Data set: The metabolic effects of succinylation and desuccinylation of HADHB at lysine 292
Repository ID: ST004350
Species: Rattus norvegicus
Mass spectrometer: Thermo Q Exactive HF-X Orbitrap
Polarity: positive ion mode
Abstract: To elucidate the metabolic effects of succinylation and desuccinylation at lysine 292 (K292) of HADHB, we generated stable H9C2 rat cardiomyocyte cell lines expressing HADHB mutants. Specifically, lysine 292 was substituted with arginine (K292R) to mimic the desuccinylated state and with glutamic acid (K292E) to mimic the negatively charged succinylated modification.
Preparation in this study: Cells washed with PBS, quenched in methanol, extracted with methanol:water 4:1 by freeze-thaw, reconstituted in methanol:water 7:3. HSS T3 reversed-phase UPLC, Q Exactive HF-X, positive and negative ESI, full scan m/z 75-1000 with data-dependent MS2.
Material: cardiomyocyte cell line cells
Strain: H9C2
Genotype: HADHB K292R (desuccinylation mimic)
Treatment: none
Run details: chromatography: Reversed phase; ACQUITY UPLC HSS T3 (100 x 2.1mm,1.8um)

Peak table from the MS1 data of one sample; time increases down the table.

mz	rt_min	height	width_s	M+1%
222.112	5.40	6.9e5	8	-
239.106	5.40	6.9e5	8	-
106.066	5.40	6.2e5	12	-
276.233	5.41	4.4e6	8	21
145.065	5.41	2.5e6	4	-
135.081	5.41	2.2e6	6	-
301.010	5.41	2.0e6	4	-
133.065	5.41	1.7e6	5	-
112.051	5.41	7.6e5	51	-
149.096	5.41	5.5e5	11	-
163.075	5.42	5.2e6	5	-
610.186	5.42	1.9e6	40	-
253.180	5.42	1.0e6	16	-
183.117	5.42	9.3e5	3	-
173.079	5.42	8.4e5	5	-
612.182	5.42	7.8e5	10	-
115.095	5.42	7.6e5	17	-
75.058	5.42	7.2e5	14	-
165.128	5.42	6.7e5	21	-
537.166	5.42	5.7e5	6	-
191.143	5.42	5.5e5	5	-
177.127	5.43	2.5e6	6	-
239.164	5.43	1.8e6	8	-
219.101	5.43	1.8e6	5	-
759.982	5.43	1.3e6	7	-
459.265	5.43	1.0e6	7	-
95.069	5.43	6.9e5	7	-
165.983	5.43	6.6e5	5	-
155.974	5.43	6.5e5	9	-
187.065	5.43	6.5e5	14	-
183.102	5.43	5.7e5	6	-
361.274	5.43	4.6e5	7	-
300.291	5.45	1.2e6	8	-
760.275	5.45	9.4e5	7	-
684.198	5.45	7.6e5	6	-
233.154	5.45	5.3e5	8	-
98.981	5.45	4.6e5	9	-
230.136	5.46	2.2e6	10	-
359.288	5.47	7.6e6	4	30
395.308	5.47	1.9e6	5	-
430.346	5.47	1.2e6	3	-
563.912	5.47	1.0e6	14	-
113.096	5.47	7.2e5	7	-
401.267	5.47	6.0e5	5	-
224.092	5.48	1.6e6	8	-
83.055	5.48	9.4e5	10	-
269.175	5.48	7.3e5	11	-
168.138	5.50	4.4e6	4	-
592.220	5.50	2.2e6	4	-
83.066	5.50	2.0e6	10	-
293.210	5.50	1.0e6	17	-
120.102	5.50	7.4e5	9	-
132.066	5.50	6.6e5	12	-
219.138	5.50	6.3e5	5	-
172.170	5.50	6.3e5	5	-
85.065	5.50	6.0e5	5	-
292.207	5.51	2.8e6	12	-
759.579	5.51	2.1e6	6	-
170.154	5.51	8.9e5	7	-
519.142	5.51	7.1e5	5	-
163.124	5.51	5.9e5	9	-
225.185	5.52	1.1e6	8	-
202.970	5.53	1.2e6	63	-
419.316	5.53	9.3e5	35	-
431.206	5.53	8.4e5	12	-
102.031	5.53	7.9e5	16	-
263.128	5.55	2.7e6	4	-
296.257	5.55	1.9e6	7	-
95.044	5.55	1.9e6	76	-
245.116	5.55	1.8e6	4	-
185.154	5.55	1.7e6	10	-
169.122	5.55	1.7e6	9	-
149.132	5.55	1.5e6	17	-
121.023	5.55	1.3e6	8	-
258.207	5.55	1.3e6	3	-
153.993	5.55	1.2e6	14	-
98.061	5.55	1.1e6	11	-
207.138	5.55	8.3e5	59	-
202.994	5.55	7.1e5	22	-
310.216	5.56	6.0e6	8	28
109.522	5.56	5.0e6	138	-
111.519	5.56	1.7e6	70	-
123.049	5.56	1.2e6	14	-
102.038	5.56	1.1e6	9	-
136.076	5.56	1.1e6	62	-
102.067	5.56	1.0e6	10	-
139.988	5.57	6.6e6	77	-
190.050	5.57	2.7e6	60	-
759.836	5.57	1.8e6	6	-
665.236	5.57	1.4e6	6	-
720.552	5.57	1.4e6	7	-
759.983	5.57	1.4e6	9	-
273.092	5.57	1.2e6	4	-
104.031	5.57	1.2e6	107	-
275.463	5.57	1.1e6	4	-
111.523	5.58	7.9e6	75	-
340.282	5.58	6.8e6	8	25
102.536	5.58	4.4e6	195	-
79.576	5.58	4.3e6	8	-
158.986	5.58	3.7e6	109	-
167.106	5.58	1.5e6	11	-
225.149	5.58	1.4e6	15	-
112.896	5.58	1.4e6	26	-
79.824	5.58	1.3e6	7	-
704.515	5.58	1.3e6	8	-
215.983	5.58	1.2e6	75	-
79.827	5.58	1.0e6	7	-
79.573	5.60	5.8e6	8	-
166.123	5.60	5.1e6	3	-
152.107	5.60	4.3e6	3	-
750.545	5.60	3.5e6	10	-
91.505	5.60	3.0e6	61	-
150.092	5.60	2.4e6	7	-
429.189	5.60	2.2e6	4	-
299.062	5.60	1.3e6	3	-
171.076	5.60	1.1e6	38	-
115.965	5.60	9.6e5	53	-
233.104	5.61	3.9e6	6	-
229.133	5.61	3.8e6	4	-
129.070	5.61	3.8e6	5	-
318.335	5.61	2.6e6	9	-
223.096	5.61	2.0e6	7	-
256.181	5.61	1.9e6	5	-
211.123	5.61	1.8e6	4	-
153.091	5.61	1.2e6	20	-
110.025	5.61	1.1e6	7	-
243.100	5.61	1.0e6	7	-
95.069	5.61	8.8e5	11	-
384.309	5.62	7.7e6	9	24
200.996	5.62	5.3e6	74	-
334.294	5.62	4.1e6	8	-
120.026	5.62	2.9e6	32	-
760.129	5.62	2.0e6	6	-
90.580	5.62	1.7e6	7	-
179.143	5.62	1.7e6	10	-
128.143	5.63	3.5e6	271	-
428.335	5.63	3.0e6	8	-
526.315	5.63	2.2e6	11	-
146.980	5.63	1.2e6	20	-
656.771	5.63	1.1e6	7	95
90.583	5.63	1.1e6	8	-
180.044	5.63	1.1e6	20	-
236.957	5.63	1.1e6	21	-
251.000	5.63	9.8e5	17	-
207.174	5.63	9.5e5	20	-
146.019	5.63	8.2e5	7	-
284.973	5.63	8.0e5	26	-
90.507	5.65	5.6e6	76	-
90.055	5.65	5.1e6	261	-
181.015	5.65	2.9e6	68	-
217.144	5.65	2.2e6	4	-
760.578	5.65	2.1e6	11	-
222.055	5.65	2.0e6	83	-
95.061	5.65	1.9e6	73	-
198.017	5.65	1.8e6	71	-
223.170	5.65	1.5e6	33	-
300.289	5.65	1.5e6	11	-
182.032	5.65	9.2e5	20	-
113.017	5.66	5.2e6	72	-
84.058	5.66	1.8e6	57	-
343.287	5.66	1.8e6	11	-
83.067	5.66	1.7e6	20	-
704.525	5.66	1.3e6	6	-
164.067	5.66	9.4e5	90	-
133.530	5.67	2.0e6	34	-
99.513	5.67	1.8e6	18	-
310.114	5.67	1.5e6	18	-
82.538	5.67	1.2e6	19	-
181.159	5.67	1.1e6	10	-
111.541	5.67	9.7e5	3	-
259.169	5.67	9.4e5	5	-
88.073	5.67	8.3e5	8	-
114.017	5.68	2.2e6	51	-
94.546	5.68	1.7e6	91	-
113.096	5.68	9.3e5	9	-
165.091	5.68	7.5e5	6	-
494.406	5.70	3.6e6	7	-
81.045	5.70	8.9e5	20	-
464.314	5.70	8.1e5	10	-
612.182	5.70	7.7e5	6	-
240.233	5.71	4.5e6	5	-
299.062	5.71	3.1e6	4	-
322.078	5.71	2.9e6	5	-
323.079	5.71	1.1e6	4	-
205.159	5.71	1.0e6	12	-
281.051	5.71	1.0e6	4	-
202.181	5.71	9.5e5	5	-
151.097	5.71	9.4e5	18	-
272.258	5.72	6.0e6	8	-
297.133	5.72	1.2e6	20	-
429.191	5.72	1.1e6	4	-
96.089	5.72	8.5e5	6	-
112.520	5.73	3.2e6	79	-
111.519	5.73	2.5e6	7	-
293.138	5.73	2.2e6	4	-
145.065	5.73	2.2e6	5	-
186.221	5.73	1.7e6	11	-
253.144	5.73	1.1e6	4	-
235.133	5.73	9.9e5	6	-
233.117	5.73	8.8e5	5	-
